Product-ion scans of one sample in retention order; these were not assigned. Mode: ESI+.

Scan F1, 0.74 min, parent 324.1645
<ms2>
<peak mz="84.0442" intensity="407"/>
<peak mz="86.0972" intensity="580"/>
<peak mz="112.0876" intensity="1476"/>
<peak mz="120.0820" intensity="441"/>
<peak mz="129.1045" intensity="514"/>
<peak mz="141.1037" intensity="743"/>
<peak mz="153.0666" intensity="415"/>
<peak mz="157.1095" intensity="645"/>
<peak mz="164.0945" intensity="3364"/>
<peak mz="178.0909" intensity="1304"/>
<peak mz="183.1260" intensity="1125"/>
<peak mz="183.1509" intensity="2910"/>
<peak mz="195.0797" intensity="792"/>
<peak mz="200.1522" intensity="2886"/>
<peak mz="201.0864" intensity="1154"/>
<peak mz="210.0903" intensity="10000"/>
<peak mz="211.0886" intensity="469"/>
<peak mz="213.0889" intensity="1957"/>
<peak mz="227.1143" intensity="547"/>
<peak mz="229.1555" intensity="3469"/>
<peak mz="230.1582" intensity="363"/>
<peak mz="244.1425" intensity="556"/>
<peak mz="255.1098" intensity="859"/>
<peak mz="269.1620" intensity="3608"/>
<peak mz="272.1377" intensity="9683"/>
<peak mz="273.1397" intensity="671"/>
<peak mz="292.1658" intensity="5669"/>
<peak mz="301.1625" intensity="1833"/>
</ms2>

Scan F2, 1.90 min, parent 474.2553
<ms2>
<peak mz="86.0970" intensity="7041"/>
<peak mz="102.0532" intensity="2418"/>
<peak mz="110.0720" intensity="1760"/>
<peak mz="129.1024" intensity="2681"/>
<peak mz="132.1023" intensity="2944"/>
<peak mz="147.0773" intensity="1906"/>
<peak mz="169.0976" intensity="2195"/>
<peak mz="181.1336" intensity="1774"/>
<peak mz="187.1089" intensity="2207"/>
<peak mz="197.0969" intensity="1997"/>
<peak mz="214.1212" intensity="8027"/>
<peak mz="229.1055" intensity="2325"/>
<peak mz="229.1532" intensity="2654"/>
<peak mz="243.1346" intensity="9082"/>
<peak mz="244.0940" intensity="2734"/>
<peak mz="244.1342" intensity="3679"/>
<peak mz="245.0953" intensity="1655"/>
<peak mz="245.1335" intensity="1826"/>
<peak mz="247.1292" intensity="1866"/>
<peak mz="261.1447" intensity="4402"/>
<peak mz="326.1374" intensity="2181"/>
<peak mz="343.1624" intensity="10000"/>
<peak mz="344.1522" intensity="2261"/>
<peak mz="375.1801" intensity="2759"/>
<peak mz="411.2242" intensity="3403"/>
<peak mz="471.2467" intensity="2983"/>
<peak mz="472.2428" intensity="3586"/>
<peak mz="472.2794" intensity="2681"/>
</ms2>

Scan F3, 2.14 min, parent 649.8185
<ms2>
<peak mz="86.0970" intensity="498"/>
<peak mz="110.0716" intensity="764"/>
<peak mz="155.0925" intensity="523"/>
<peak mz="193.1092" intensity="490"/>
<peak mz="203.1014" intensity="520"/>
<peak mz="207.1260" intensity="605"/>
<peak mz="217.1190" intensity="3323"/>
<peak mz="221.1041" intensity="1549"/>
<peak mz="235.1186" intensity="985"/>
<peak mz="266.1249" intensity="589"/>
<peak mz="285.1017" intensity="1400"/>
<peak mz="288.1956" intensity="754"/>
<peak mz="310.1441" intensity="684"/>
<peak mz="314.1718" intensity="10000"/>
<peak mz="315.1744" intensity="1416"/>
<peak mz="349.1615" intensity="670"/>
<peak mz="363.1760" intensity="991"/>
<peak mz="388.1693" intensity="727"/>
<peak mz="413.1602" intensity="1473"/>
<peak mz="493.2362" intensity="2384"/>
<peak mz="493.7377" intensity="1155"/>
<peak mz="494.2386" intensity="567"/>
<peak mz="507.2680" intensity="542"/>
<peak mz="541.7614" intensity="1429"/>
<peak mz="542.2637" intensity="1044"/>
<peak mz="617.8149" intensity="535"/>
<peak mz="647.2720" intensity="497"/>
<peak mz="649.8185" intensity="8267"/>
</ms2>

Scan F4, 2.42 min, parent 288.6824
<ms2>
<peak mz="86.0976" intensity="3030"/>
<peak mz="95.0614" intensity="214"/>
<peak mz="110.0725" intensity="10000"/>
<peak mz="111.0754" intensity="550"/>
<peak mz="116.0720" intensity="9146"/>
<peak mz="117.0751" intensity="491"/>
<peak mz="138.0675" intensity="376"/>
<peak mz="161.1115" intensity="455"/>
<peak mz="178.1363" intensity="1891"/>
<peak mz="183.1519" intensity="319"/>
<peak mz="206.1313" intensity="279"/>
<peak mz="211.1470" intensity="260"/>
<peak mz="223.1586" intensity="4617"/>
<peak mz="224.1618" intensity="471"/>
<peak mz="251.1534" intensity="5562"/>
<peak mz="252.1566" intensity="735"/>
</ms2>

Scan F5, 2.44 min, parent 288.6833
<ms2>
<peak mz="83.0621" intensity="292"/>
<peak mz="86.0978" intensity="3003"/>
<peak mz="95.0621" intensity="363"/>
<peak mz="110.0729" intensity="10000"/>
<peak mz="111.0754" intensity="618"/>
<peak mz="116.0722" intensity="8599"/>
<peak mz="117.0756" intensity="371"/>
<peak mz="138.0683" intensity="601"/>
<peak mz="161.1127" intensity="393"/>
<peak mz="178.1371" intensity="2495"/>
<peak mz="183.1514" intensity="282"/>
<peak mz="206.1325" intensity="344"/>
<peak mz="211.1471" intensity="258"/>
<peak mz="223.1587" intensity="4263"/>
<peak mz="224.1634" intensity="486"/>
<peak mz="234.1281" intensity="211"/>
<peak mz="251.1539" intensity="5269"/>
<peak mz="252.1562" intensity="718"/>
</ms2>

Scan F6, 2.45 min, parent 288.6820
<ms2>
<peak mz="83.0612" intensity="310"/>
<peak mz="86.0973" intensity="2522"/>
<peak mz="93.0450" intensity="211"/>
<peak mz="95.0615" intensity="249"/>
<peak mz="110.0724" intensity="10000"/>
<peak mz="111.0745" intensity="533"/>
<peak mz="116.0720" intensity="8301"/>
<peak mz="117.0749" intensity="392"/>
<peak mz="138.0681" intensity="314"/>
<peak mz="161.1108" intensity="423"/>
<peak mz="178.1358" intensity="2124"/>
<peak mz="179.1378" intensity="217"/>
<peak mz="183.1528" intensity="251"/>
<peak mz="206.1307" intensity="344"/>
<peak mz="223.1577" intensity="4224"/>
<peak mz="224.1612" intensity="518"/>
<peak mz="251.1528" intensity="5059"/>
<peak mz="252.1573" intensity="642"/>
</ms2>

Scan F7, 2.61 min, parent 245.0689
<ms2>
<peak mz="86.0754" intensity="182"/>
<peak mz="98.0357" intensity="804"/>
<peak mz="99.0357" intensity="128"/>
<peak mz="103.0295" intensity="360"/>
<peak mz="105.0445" intensity="152"/>
<peak mz="120.0517" intensity="5278"/>
<peak mz="121.0540" intensity="294"/>
<peak mz="125.0412" intensity="194"/>
<peak mz="126.0141" intensity="118"/>
<peak mz="126.0447" intensity="194"/>
<peak mz="132.0271" intensity="118"/>
<peak mz="137.0361" intensity="150"/>
<peak mz="148.0352" intensity="140"/>
<peak mz="153.0287" intensity="574"/>
<peak mz="154.0363" intensity="2781"/>
<peak mz="155.0399" intensity="262"/>
<peak mz="172.0702" intensity="798"/>
<peak mz="217.0815" intensity="793"/>
<peak mz="245.0698" intensity="10000"/>
</ms2>

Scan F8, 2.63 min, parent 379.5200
<ms2>
<peak mz="84.0025" intensity="3464"/>
<peak mz="102.0044" intensity="5967"/>
<peak mz="118.0279" intensity="10000"/>
<peak mz="120.0214" intensity="5234"/>
<peak mz="121.0260" intensity="790"/>
<peak mz="141.0330" intensity="1418"/>
<peak mz="143.0473" intensity="6040"/>
<peak mz="169.0131" intensity="1340"/>
<peak mz="169.0508" intensity="1034"/>
<peak mz="171.0286" intensity="4966"/>
<peak mz="183.0239" intensity="1445"/>
<peak mz="194.0294" intensity="1067"/>
<peak mz="197.0319" intensity="934"/>
<peak mz="199.0101" intensity="3054"/>
<peak mz="217.0266" intensity="9697"/>
<peak mz="218.0276" intensity="1202"/>
<peak mz="226.9907" intensity="5967"/>
<peak mz="227.9938" intensity="883"/>
<peak mz="229.0062" intensity="2800"/>
<peak mz="229.0420" intensity="1024"/>
<peak mz="245.0078" intensity="8628"/>
<peak mz="246.0088" intensity="766"/>
<peak mz="268.0335" intensity="5269"/>
<peak mz="316.0088" intensity="858"/>
<peak mz="326.0117" intensity="2328"/>
<peak mz="342.0126" intensity="834"/>
<peak mz="344.0112" intensity="8540"/>
<peak mz="345.0149" intensity="1443"/>
</ms2>

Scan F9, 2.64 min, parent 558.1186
<ms2>
<peak mz="171.0863" intensity="340"/>
<peak mz="199.0706" intensity="323"/>
<peak mz="263.0409" intensity="2332"/>
<peak mz="264.0434" intensity="361"/>
<peak mz="296.0853" intensity="208"/>
<peak mz="360.0572" intensity="10000"/>
<peak mz="361.0594" intensity="2129"/>
</ms2>

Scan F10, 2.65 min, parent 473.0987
<ms2>
<peak mz="86.0641" intensity="205"/>
<peak mz="120.0358" intensity="610"/>
<peak mz="217.0525" intensity="1550"/>
<peak mz="218.0560" intensity="222"/>
<peak mz="229.0694" intensity="10000"/>
<peak mz="230.0721" intensity="1252"/>
<peak mz="245.0366" intensity="1135"/>
<peak mz="376.0812" intensity="756"/>
<peak mz="473.0995" intensity="800"/>
</ms2>

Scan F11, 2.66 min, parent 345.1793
<ms2>
<peak mz="83.0500" intensity="444"/>
<peak mz="86.0862" intensity="2452"/>
<peak mz="95.0489" intensity="310"/>
<peak mz="110.0576" intensity="10000"/>
<peak mz="111.0614" intensity="652"/>
<peak mz="116.0565" intensity="3069"/>
<peak mz="138.0482" intensity="555"/>
<peak mz="166.0410" intensity="919"/>
<peak mz="178.1126" intensity="3423"/>
<peak mz="179.1162" intensity="295"/>
<peak mz="183.1266" intensity="739"/>
<peak mz="206.1053" intensity="445"/>
<peak mz="211.1201" intensity="423"/>
<peak mz="217.1246" intensity="523"/>
<peak mz="223.1291" intensity="5068"/>
<peak mz="224.1296" intensity="780"/>
<peak mz="229.1272" intensity="6489"/>
<peak mz="230.1338" intensity="668"/>
<peak mz="234.0976" intensity="466"/>
<peak mz="235.0997" intensity="226"/>
<peak mz="251.1206" intensity="7446"/>
<peak mz="252.1235" intensity="1176"/>
<peak mz="319.1743" intensity="322"/>
<peak mz="324.1896" intensity="241"/>
<peak mz="330.1502" intensity="404"/>
</ms2>

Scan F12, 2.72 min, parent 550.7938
<ms2>
<peak mz="86.0972" intensity="338"/>
<peak mz="116.0705" intensity="259"/>
<peak mz="120.0813" intensity="424"/>
<peak mz="127.0876" intensity="391"/>
<peak mz="133.0617" intensity="442"/>
<peak mz="136.0764" intensity="2820"/>
<peak mz="137.0796" intensity="312"/>
<peak mz="155.0823" intensity="1741"/>
<peak mz="183.1504" intensity="773"/>
<peak mz="213.0883" intensity="810"/>
<peak mz="215.1407" intensity="247"/>
<peak mz="217.1349" intensity="1470"/>
<peak mz="230.1153" intensity="10000"/>
<peak mz="231.1176" intensity="1034"/>
<peak mz="235.1454" intensity="1530"/>
<peak mz="236.1486" intensity="245"/>
<peak mz="240.1718" intensity="275"/>
<peak mz="245.1302" intensity="1005"/>
<peak mz="252.1349" intensity="408"/>
<peak mz="263.1404" intensity="1046"/>
<peak mz="337.2249" intensity="1153"/>
<peak mz="338.2264" intensity="237"/>
<peak mz="360.1934" intensity="319"/>
<peak mz="365.2200" intensity="1832"/>
<peak mz="366.2236" intensity="483"/>
<peak mz="399.2036" intensity="425"/>
</ms2>

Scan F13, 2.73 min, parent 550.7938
<ms2>
<peak mz="86.0962" intensity="413"/>
<peak mz="116.0722" intensity="482"/>
<peak mz="120.0817" intensity="493"/>
<peak mz="127.0871" intensity="508"/>
<peak mz="133.0606" intensity="396"/>
<peak mz="136.0764" intensity="2617"/>
<peak mz="137.0798" intensity="288"/>
<peak mz="155.0823" intensity="1553"/>
<peak mz="183.1494" intensity="755"/>
<peak mz="184.1530" intensity="243"/>
<peak mz="213.0876" intensity="663"/>
<peak mz="215.1413" intensity="486"/>
<peak mz="217.1338" intensity="1404"/>
<peak mz="229.1544" intensity="258"/>
<peak mz="230.1149" intensity="10000"/>
<peak mz="231.1163" intensity="1272"/>
<peak mz="235.1453" intensity="1556"/>
<peak mz="236.1485" intensity="225"/>
<peak mz="240.1727" intensity="259"/>
<peak mz="245.1298" intensity="873"/>
<peak mz="252.1351" intensity="389"/>
<peak mz="263.1422" intensity="776"/>
<peak mz="337.2245" intensity="1243"/>
<peak mz="338.2256" intensity="306"/>
<peak mz="360.1930" intensity="380"/>
<peak mz="365.2199" intensity="1830"/>
<peak mz="366.2262" intensity="402"/>
<peak mz="399.2088" intensity="316"/>
</ms2>

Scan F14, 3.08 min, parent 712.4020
<ms2>
<peak mz="84.0447" intensity="303"/>
<peak mz="86.0961" intensity="309"/>
<peak mz="116.0705" intensity="637"/>
<peak mz="120.0815" intensity="356"/>
<peak mz="132.0575" intensity="370"/>
<peak mz="160.0502" intensity="1302"/>
<peak mz="169.1324" intensity="301"/>
<peak mz="178.0627" intensity="524"/>
<peak mz="183.1492" intensity="345"/>
<peak mz="186.0632" intensity="637"/>
<peak mz="200.1190" intensity="480"/>
<peak mz="215.1415" intensity="328"/>
<peak mz="228.1147" intensity="3247"/>
<peak mz="229.1222" intensity="441"/>
<peak mz="229.1548" intensity="1068"/>
<peak mz="246.1234" intensity="1142"/>
<peak mz="252.1388" intensity="361"/>
<peak mz="274.1190" intensity="10000"/>
<peak mz="275.1219" intensity="1813"/>
<peak mz="326.2075" intensity="469"/>
<peak mz="344.1851" intensity="549"/>
<peak mz="359.2076" intensity="1758"/>
<peak mz="360.1892" intensity="544"/>
<peak mz="387.2032" intensity="9146"/>
<peak mz="388.2063" intensity="2080"/>
<peak mz="389.2060" intensity="334"/>
<peak mz="439.2920" intensity="279"/>
<peak mz="712.4010" intensity="1071"/>
</ms2>

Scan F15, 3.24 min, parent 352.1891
<ms2>
<peak mz="84.0457" intensity="590"/>
<peak mz="85.0510" intensity="242"/>
<peak mz="96.0822" intensity="262"/>
<peak mz="123.0593" intensity="792"/>
<peak mz="124.0575" intensity="217"/>
<peak mz="161.1076" intensity="293"/>
<peak mz="165.0917" intensity="222"/>
<peak mz="179.0853" intensity="333"/>
<peak mz="179.1181" intensity="4729"/>
<peak mz="180.1229" intensity="1044"/>
<peak mz="194.1237" intensity="378"/>
<peak mz="207.1153" intensity="383"/>
<peak mz="208.1175" intensity="414"/>
<peak mz="235.0713" intensity="212"/>
<peak mz="235.1087" intensity="10000"/>
<peak mz="236.1138" intensity="767"/>
<peak mz="284.0692" intensity="222"/>
<peak mz="307.2084" intensity="303"/>
<peak mz="352.1909" intensity="5415"/>
</ms2>

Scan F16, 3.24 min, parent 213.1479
<ms2>
<peak mz="83.0754" intensity="673"/>
<peak mz="84.0443" intensity="516"/>
<peak mz="84.9621" intensity="538"/>
<peak mz="97.1017" intensity="403"/>
<peak mz="98.0583" intensity="359"/>
<peak mz="110.0698" intensity="1121"/>
<peak mz="140.1337" intensity="359"/>
<peak mz="155.0725" intensity="493"/>
<peak mz="157.0992" intensity="561"/>
<peak mz="179.0885" intensity="448"/>
<peak mz="186.1145" intensity="762"/>
<peak mz="194.8283" intensity="471"/>
<peak mz="198.0917" intensity="538"/>
<peak mz="206.0102" intensity="426"/>
<peak mz="211.1243" intensity="1099"/>
<peak mz="213.1474" intensity="10000"/>
</ms2>

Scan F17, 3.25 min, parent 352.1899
<ms2>
<peak mz="84.0489" intensity="481"/>
<peak mz="84.0816" intensity="496"/>
<peak mz="85.0839" intensity="466"/>
<peak mz="91.0520" intensity="481"/>
<peak mz="110.0699" intensity="496"/>
<peak mz="116.0746" intensity="887"/>
<peak mz="123.0595" intensity="752"/>
<peak mz="137.1092" intensity="1293"/>
<peak mz="138.1100" intensity="466"/>
<peak mz="138.1292" intensity="496"/>
<peak mz="148.1168" intensity="466"/>
<peak mz="175.1184" intensity="602"/>
<peak mz="179.1189" intensity="4797"/>
<peak mz="193.1355" intensity="616"/>
<peak mz="194.1153" intensity="992"/>
<peak mz="207.0925" intensity="646"/>
<peak mz="207.1140" intensity="571"/>
<peak mz="213.0975" intensity="602"/>
<peak mz="222.0813" intensity="616"/>
<peak mz="223.1098" intensity="481"/>
<peak mz="235.1109" intensity="10000"/>
<peak mz="236.0349" intensity="466"/>
<peak mz="236.0804" intensity="451"/>
<peak mz="236.1262" intensity="827"/>
<peak mz="256.0729" intensity="526"/>
<peak mz="279.2091" intensity="902"/>
<peak mz="350.2062" intensity="616"/>
<peak mz="352.1905" intensity="6494"/>
</ms2>

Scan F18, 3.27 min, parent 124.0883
<ms2>
<peak mz="83.0612" intensity="609"/>
<peak mz="86.0228" intensity="787"/>
<peak mz="95.1219" intensity="990"/>
<peak mz="104.0508" intensity="558"/>
<peak mz="106.0712" intensity="1371"/>
<peak mz="107.0586" intensity="1066"/>
<peak mz="112.0384" intensity="635"/>
<peak mz="113.9619" intensity="482"/>
<peak mz="120.9854" intensity="533"/>
<peak mz="124.0891" intensity="10000"/>
</ms2>

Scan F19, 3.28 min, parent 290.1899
<ms2>
<peak mz="81.0439" intensity="260"/>
<peak mz="110.0715" intensity="1168"/>
<peak mz="116.0707" intensity="613"/>
<peak mz="122.0762" intensity="274"/>
<peak mz="131.1249" intensity="245"/>
<peak mz="134.0002" intensity="224"/>
<peak mz="135.0514" intensity="317"/>
<peak mz="135.1093" intensity="288"/>
<peak mz="148.0897" intensity="844"/>
<peak mz="150.0669" intensity="216"/>
<peak mz="156.0703" intensity="216"/>
<peak mz="162.0661" intensity="303"/>
<peak mz="162.0996" intensity="231"/>
<peak mz="164.0766" intensity="317"/>
<peak mz="168.0541" intensity="317"/>
<peak mz="176.0809" intensity="296"/>
<peak mz="204.0783" intensity="497"/>
<peak mz="205.0813" intensity="281"/>
<peak mz="206.1448" intensity="209"/>
<peak mz="215.1009" intensity="209"/>
<peak mz="223.1665" intensity="303"/>
<peak mz="247.1331" intensity="880"/>
<peak mz="248.1412" intensity="3994"/>
<peak mz="249.1440" intensity="569"/>
<peak mz="251.1890" intensity="209"/>
<peak mz="252.1512" intensity="231"/>
<peak mz="288.1692" intensity="303"/>
<peak mz="290.1878" intensity="10000"/>
</ms2>

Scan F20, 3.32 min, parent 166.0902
<ms2>
<peak mz="84.9444" intensity="575"/>
<peak mz="84.9595" intensity="1080"/>
<peak mz="98.0630" intensity="713"/>
<peak mz="103.0586" intensity="1702"/>
<peak mz="107.0508" intensity="1127"/>
<peak mz="111.0631" intensity="437"/>
<peak mz="120.0438" intensity="391"/>
<peak mz="120.0817" intensity="10000"/>
<peak mz="121.0820" intensity="1288"/>
<peak mz="124.0841" intensity="1931"/>
<peak mz="125.0705" intensity="460"/>
<peak mz="129.0971" intensity="621"/>
<peak mz="135.0911" intensity="1541"/>
<peak mz="139.1203" intensity="621"/>
<peak mz="144.0009" intensity="644"/>
<peak mz="149.0610" intensity="966"/>
<peak mz="162.0014" intensity="299"/>
</ms2>

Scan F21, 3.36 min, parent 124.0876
<ms2>
<peak mz="83.0607" intensity="375"/>
<peak mz="84.9607" intensity="697"/>
<peak mz="90.9431" intensity="724"/>
<peak mz="97.0766" intensity="643"/>
<peak mz="105.0529" intensity="751"/>
<peak mz="106.0737" intensity="1421"/>
<peak mz="107.0601" intensity="831"/>
<peak mz="124.0890" intensity="10000"/>
</ms2>

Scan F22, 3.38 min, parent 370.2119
<ms2>
<peak mz="86.0971" intensity="2285"/>
<peak mz="132.0533" intensity="507"/>
<peak mz="154.1205" intensity="377"/>
<peak mz="160.0501" intensity="2131"/>
<peak mz="167.1325" intensity="448"/>
<peak mz="178.0616" intensity="7373"/>
<peak mz="179.0589" intensity="471"/>
<peak mz="183.1540" intensity="978"/>
<peak mz="184.1588" intensity="695"/>
<peak mz="188.0479" intensity="1460"/>
<peak mz="194.1232" intensity="400"/>
<peak mz="195.1556" intensity="377"/>
<peak mz="206.0584" intensity="5630"/>
<peak mz="207.0624" intensity="978"/>
<peak mz="211.1404" intensity="1131"/>
<peak mz="211.1750" intensity="530"/>
<peak mz="229.1567" intensity="6304"/>
<peak mz="230.1615" intensity="1237"/>
<peak mz="235.1761" intensity="377"/>
<peak mz="255.1334" intensity="554"/>
<peak mz="259.1195" intensity="448"/>
<peak mz="273.1332" intensity="10000"/>
<peak mz="274.1376" intensity="1520"/>
<peak mz="301.1282" intensity="5161"/>
<peak mz="302.1317" intensity="1414"/>
<peak mz="316.1396" intensity="400"/>
<peak mz="340.0994" intensity="377"/>
<peak mz="342.2426" intensity="389"/>
</ms2>

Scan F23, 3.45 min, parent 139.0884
<ms2>
<peak mz="103.0561" intensity="596"/>
<peak mz="108.0597" intensity="762"/>
<peak mz="109.0717" intensity="563"/>
<peak mz="121.0771" intensity="2185"/>
<peak mz="122.0803" intensity="364"/>
<peak mz="139.0892" intensity="10000"/>
</ms2>

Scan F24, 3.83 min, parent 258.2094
<ms2>
<peak mz="85.9525" intensity="623"/>
<peak mz="86.0731" intensity="1063"/>
<peak mz="86.0970" intensity="10000"/>
<peak mz="87.1049" intensity="878"/>
<peak mz="98.0596" intensity="462"/>
<peak mz="107.0472" intensity="646"/>
<peak mz="109.0999" intensity="1271"/>
<peak mz="127.1137" intensity="1039"/>
<peak mz="128.1153" intensity="1085"/>
<peak mz="132.0707" intensity="601"/>
<peak mz="132.1036" intensity="6836"/>
<peak mz="133.1098" intensity="670"/>
<peak mz="149.0808" intensity="623"/>
<peak mz="160.1316" intensity="370"/>
<peak mz="175.0272" intensity="508"/>
<peak mz="180.0641" intensity="554"/>
<peak mz="212.1986" intensity="485"/>
<peak mz="218.0987" intensity="577"/>
<peak mz="243.0869" intensity="462"/>
<peak mz="256.0627" intensity="485"/>
<peak mz="256.1198" intensity="554"/>
</ms2>

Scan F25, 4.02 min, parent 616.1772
<ms2>
<peak mz="183.0061" intensity="458"/>
<peak mz="229.9234" intensity="474"/>
<peak mz="243.9432" intensity="775"/>
<peak mz="246.9226" intensity="609"/>
<peak mz="247.9348" intensity="751"/>
<peak mz="267.9519" intensity="506"/>
<peak mz="289.9436" intensity="530"/>
<peak mz="333.9698" intensity="498"/>
<peak mz="349.9419" intensity="458"/>
<peak mz="391.9773" intensity="443"/>
<peak mz="393.9738" intensity="601"/>
<peak mz="395.9698" intensity="427"/>
<peak mz="468.0999" intensity="411"/>
<peak mz="482.1212" intensity="704"/>
<peak mz="483.1275" intensity="1052"/>
<peak mz="484.1437" intensity="395"/>
<peak mz="495.1248" intensity="577"/>
<peak mz="496.1330" intensity="616"/>
<peak mz="497.1437" intensity="2474"/>
<peak mz="498.1500" intensity="4182"/>
<peak mz="499.1513" intensity="1162"/>
<peak mz="540.0035" intensity="387"/>
<peak mz="555.1616" intensity="632"/>
<peak mz="557.1624" intensity="5630"/>
<peak mz="558.1699" intensity="1865"/>
<peak mz="559.1712" intensity="466"/>
<peak mz="614.1845" intensity="759"/>
<peak mz="616.1785" intensity="10000"/>
</ms2>

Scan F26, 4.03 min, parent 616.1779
<ms2>
<peak mz="125.9929" intensity="334"/>
<peak mz="200.2365" intensity="339"/>
<peak mz="212.9124" intensity="319"/>
<peak mz="227.9266" intensity="443"/>
<peak mz="229.1358" intensity="354"/>
<peak mz="232.9250" intensity="458"/>
<peak mz="241.9500" intensity="319"/>
<peak mz="243.9403" intensity="493"/>
<peak mz="245.9361" intensity="1274"/>
<peak mz="246.9244" intensity="851"/>
<peak mz="247.9338" intensity="847"/>
<peak mz="285.9511" intensity="468"/>
<peak mz="468.1043" intensity="468"/>
<peak mz="470.1197" intensity="398"/>
<peak mz="480.1086" intensity="463"/>
<peak mz="482.1189" intensity="508"/>
<peak mz="495.1272" intensity="458"/>
<peak mz="496.1422" intensity="662"/>
<peak mz="497.1446" intensity="2306"/>
<peak mz="498.1476" intensity="2534"/>
<peak mz="499.1505" intensity="892"/>
<peak mz="540.0035" intensity="608"/>
<peak mz="556.1675" intensity="369"/>
<peak mz="557.1653" intensity="4536"/>
<peak mz="558.1746" intensity="1350"/>
<peak mz="559.1700" intensity="408"/>
<peak mz="614.1843" intensity="732"/>
<peak mz="616.1773" intensity="10000"/>
</ms2>

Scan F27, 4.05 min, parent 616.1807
<ms2>
<peak mz="185.9475" intensity="815"/>
<peak mz="227.9275" intensity="650"/>
<peak mz="232.9332" intensity="611"/>
<peak mz="243.9448" intensity="1736"/>
<peak mz="245.9392" intensity="2008"/>
<peak mz="247.9330" intensity="825"/>
<peak mz="262.1194" intensity="786"/>
<peak mz="267.9447" intensity="747"/>
<peak mz="309.9508" intensity="757"/>
<peak mz="331.9586" intensity="728"/>
<peak mz="413.9752" intensity="650"/>
<peak mz="437.2006" intensity="931"/>
<peak mz="467.1038" intensity="805"/>
<peak mz="469.1048" intensity="853"/>
<peak mz="482.1161" intensity="1125"/>
<peak mz="483.1245" intensity="1212"/>
<peak mz="484.1268" intensity="989"/>
<peak mz="496.1324" intensity="873"/>
<peak mz="496.1577" intensity="650"/>
<peak mz="497.1430" intensity="4626"/>
<peak mz="498.1520" intensity="4238"/>
<peak mz="499.1636" intensity="1057"/>
<peak mz="555.1573" intensity="786"/>
<peak mz="557.1675" intensity="8428"/>
<peak mz="558.1700" intensity="3977"/>
<peak mz="559.1710" intensity="1339"/>
<peak mz="614.1902" intensity="805"/>
<peak mz="616.1776" intensity="10000"/>
</ms2>

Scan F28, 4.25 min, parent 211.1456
<ms2>
<peak mz="81.0536" intensity="291"/>
<peak mz="84.0849" intensity="334"/>
<peak mz="86.0935" intensity="1671"/>
<peak mz="87.1001" intensity="450"/>
<peak mz="98.0599" intensity="843"/>
<peak mz="110.0548" intensity="334"/>
<peak mz="110.0695" intensity="363"/>
<peak mz="112.0266" intensity="668"/>
<peak mz="113.0952" intensity="262"/>
<peak mz="114.0891" intensity="814"/>
<peak mz="125.9871" intensity="262"/>
<peak mz="127.0873" intensity="858"/>
<peak mz="138.1302" intensity="523"/>
<peak mz="138.9549" intensity="450"/>
<peak mz="154.0749" intensity="596"/>
<peak mz="169.0763" intensity="654"/>
<peak mz="171.1130" intensity="552"/>
<peak mz="183.1225" intensity="320"/>
<peak mz="183.1522" intensity="276"/>
<peak mz="194.1205" intensity="291"/>
<peak mz="195.0794" intensity="610"/>
<peak mz="196.9975" intensity="334"/>
<peak mz="207.1254" intensity="334"/>
<peak mz="211.1474" intensity="10000"/>
</ms2>

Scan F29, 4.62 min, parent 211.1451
<ms2>
<peak mz="85.0595" intensity="463"/>
<peak mz="86.0965" intensity="977"/>
<peak mz="98.0602" intensity="1054"/>
<peak mz="98.0826" intensity="540"/>
<peak mz="109.1025" intensity="823"/>
<peak mz="111.1134" intensity="771"/>
<peak mz="125.0736" intensity="643"/>
<peak mz="133.0291" intensity="463"/>
<peak mz="135.0468" intensity="540"/>
<peak mz="140.0532" intensity="745"/>
<peak mz="150.1068" intensity="617"/>
<peak mz="154.0713" intensity="694"/>
<peak mz="164.1553" intensity="874"/>
<peak mz="168.0793" intensity="463"/>
<peak mz="169.0690" intensity="411"/>
<peak mz="170.1917" intensity="668"/>
<peak mz="183.0952" intensity="591"/>
<peak mz="183.1509" intensity="1285"/>
<peak mz="193.0755" intensity="797"/>
<peak mz="194.1200" intensity="463"/>
<peak mz="196.1198" intensity="386"/>
<peak mz="211.1470" intensity="10000"/>
</ms2>

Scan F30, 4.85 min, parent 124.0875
<ms2>
<peak mz="85.0289" intensity="381"/>
<peak mz="106.0293" intensity="299"/>
<peak mz="106.0734" intensity="484"/>
<peak mz="108.0699" intensity="330"/>
<peak mz="115.9454" intensity="154"/>
<peak mz="124.0887" intensity="10000"/>
</ms2>

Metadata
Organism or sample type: Escherichia coli
Acquired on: maXis 4G
Preparation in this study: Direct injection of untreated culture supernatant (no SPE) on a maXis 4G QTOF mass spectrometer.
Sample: extract: untreated, no SPE; material: culture supernatant; method: direct injection, maXis 4G; setting: American Gut bloom isolates
Dataset: AMG Bloom Attack untreated supernatant
Keywords: bloom, bacteria, cultures
